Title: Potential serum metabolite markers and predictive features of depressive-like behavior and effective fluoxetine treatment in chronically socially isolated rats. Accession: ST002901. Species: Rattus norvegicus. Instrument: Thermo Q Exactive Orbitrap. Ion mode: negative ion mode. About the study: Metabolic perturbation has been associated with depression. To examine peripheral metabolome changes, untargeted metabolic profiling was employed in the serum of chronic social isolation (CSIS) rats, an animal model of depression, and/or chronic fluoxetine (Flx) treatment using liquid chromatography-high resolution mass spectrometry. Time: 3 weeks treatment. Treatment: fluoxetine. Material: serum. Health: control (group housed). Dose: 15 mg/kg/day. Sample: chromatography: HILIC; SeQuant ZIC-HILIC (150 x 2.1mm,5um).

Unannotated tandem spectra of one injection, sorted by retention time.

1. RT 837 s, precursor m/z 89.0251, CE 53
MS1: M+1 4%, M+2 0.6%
89.0251 (100);
71.0140 (3);
87.0094 (2)

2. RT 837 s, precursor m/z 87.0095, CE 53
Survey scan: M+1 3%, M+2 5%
87.0092 (100);
79.6934 (18);
67.7962 (17);
50.9977 (13)

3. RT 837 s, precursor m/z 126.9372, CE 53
81.6707 (100);
61.7750 (91);
54.1624 (87)

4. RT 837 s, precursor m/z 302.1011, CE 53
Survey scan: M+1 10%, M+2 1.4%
78.9595 (100);
244.0840 (81);
190.1042 (45);
55.0223 (37)

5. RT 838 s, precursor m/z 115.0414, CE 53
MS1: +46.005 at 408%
100.9237 (100);
60.3351 (91)

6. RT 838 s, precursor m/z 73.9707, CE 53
55.4933 (100);
53.9916 (100);
53.0477 (88);
51.8170 (85);
54.5027 (82);
68.7913 (81)

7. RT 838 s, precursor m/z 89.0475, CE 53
71.0139 (100);
87.0094 (60)

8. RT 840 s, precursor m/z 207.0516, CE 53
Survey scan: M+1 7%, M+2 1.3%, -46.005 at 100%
167.2378 (100);
184.3483 (97);
118.1355 (96);
190.5653 (94);
122.2236 (91);
101.2409 (90);
130.0139 (86);
103.3610 (84);
64.4342 (81);
71.3225 (79);
66.1405 (75)

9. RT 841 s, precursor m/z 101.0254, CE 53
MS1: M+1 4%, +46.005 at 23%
73.0296 (100);
59.0136 (70);
101.0255 (56);
71.0136 (50);
55.9279 (44)

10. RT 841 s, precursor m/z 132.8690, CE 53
132.8695 (100);
94.6514 (14);
104.6154 (13);
56.6295 (11);
56.6780 (10)

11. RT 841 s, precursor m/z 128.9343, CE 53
88.6193 (100);
70.5978 (88);
77.5118 (83);
99.8702 (82)

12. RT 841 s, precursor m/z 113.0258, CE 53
68.9958 (100);
91.9775 (66);
91.9721 (57);
85.0298 (42);
87.1170 (38);
67.0102 (29)

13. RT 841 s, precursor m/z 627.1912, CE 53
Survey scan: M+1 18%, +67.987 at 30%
376.8709 (100);
357.0072 (91);
145.0132 (91);
340.7956 (81);
364.7230 (80)

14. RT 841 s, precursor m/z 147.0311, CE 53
102.9502 (100);
91.9744 (75);
130.6411 (67);
87.9260 (62)

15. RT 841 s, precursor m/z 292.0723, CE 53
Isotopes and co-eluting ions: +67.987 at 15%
78.9595 (100);
242.0811 (78);
125.8285 (42);
183.1188 (40)

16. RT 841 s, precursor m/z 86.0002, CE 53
86.0003 (100);
58.8366 (52);
58.6822 (46);
69.4557 (46);
82.1169 (45);
62.5137 (44)

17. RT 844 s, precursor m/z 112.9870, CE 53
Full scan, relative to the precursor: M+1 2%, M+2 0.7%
68.9959 (100);
85.0297 (33);
71.6248 (23);
78.1361 (22);
92.6709 (20);
52.9548 (19);
53.5856 (19)

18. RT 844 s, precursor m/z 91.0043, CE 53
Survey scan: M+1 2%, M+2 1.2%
60.9322 (100);
58.0150 (82);
51.7341 (74)

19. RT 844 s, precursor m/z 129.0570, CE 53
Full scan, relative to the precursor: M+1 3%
84.9434 (100);
111.3004 (47);
86.4049 (45);
117.8378 (44);
109.1684 (42);
62.3985 (39);
64.2510 (38);
67.6409 (38);
65.5596 (37);
68.8922 (37)

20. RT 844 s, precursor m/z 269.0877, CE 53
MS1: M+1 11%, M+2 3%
89.0252 (100);
218.1988 (38);
199.7974 (35);
65.9073 (35);
242.9561 (33)

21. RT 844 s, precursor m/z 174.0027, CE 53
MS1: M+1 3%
61.9883 (100);
102.1022 (7);
69.9787 (6);
55.9609 (6)

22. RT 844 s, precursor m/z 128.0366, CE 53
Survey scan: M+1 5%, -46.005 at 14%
128.0369 (100);
123.9185 (41);
82.3240 (35);
52.9955 (33);
68.4936 (33)

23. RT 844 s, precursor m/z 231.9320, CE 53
72.1176 (100);
90.5914 (90);
131.5296 (88);
229.6736 (85);
142.6076 (81);
183.6602 (80);
64.0788 (79);
129.3275 (79);
108.8402 (77);
50.6197 (67)

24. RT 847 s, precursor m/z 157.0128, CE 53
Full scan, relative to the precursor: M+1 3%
89.0251 (100);
105.9184 (16);
131.9491 (14);
117.9303 (14);
74.0093 (13)

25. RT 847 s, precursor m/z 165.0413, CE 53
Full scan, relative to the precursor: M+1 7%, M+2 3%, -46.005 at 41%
75.0091 (100);
165.0417 (75);
86.4060 (28);
103.6972 (28);
56.9929 (24)

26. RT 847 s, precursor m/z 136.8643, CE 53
136.8644 (100);
93.0355 (79);
91.9768 (35);
91.9719 (19);
98.0156 (16);
81.0871 (15)

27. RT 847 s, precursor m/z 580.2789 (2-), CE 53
527.9600 (100);
241.6429 (95);
718.9924 (94);
1110.7450 (93);
1059.3267 (91);
366.3311 (86);
272.3210 (79);
316.3271 (75);
367.3324 (74);
152.0484 (74);
200.1453 (68);
80.7474 (61)

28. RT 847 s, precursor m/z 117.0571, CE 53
91.9754 (100);
74.0250 (31);
72.0095 (29);
99.6424 (27);
94.2786 (25);
86.2697 (24);
67.6675 (24);
54.1696 (20)

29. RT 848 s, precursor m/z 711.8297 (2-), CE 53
711.8234 (100);
865.7906 (54);
1005.4463 (45);
115.5251 (43)

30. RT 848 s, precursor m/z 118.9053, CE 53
99.4412 (100);
74.7584 (99);
93.3782 (88);
86.0794 (86);
53.6313 (80);
58.9738 (75);
111.1144 (74)
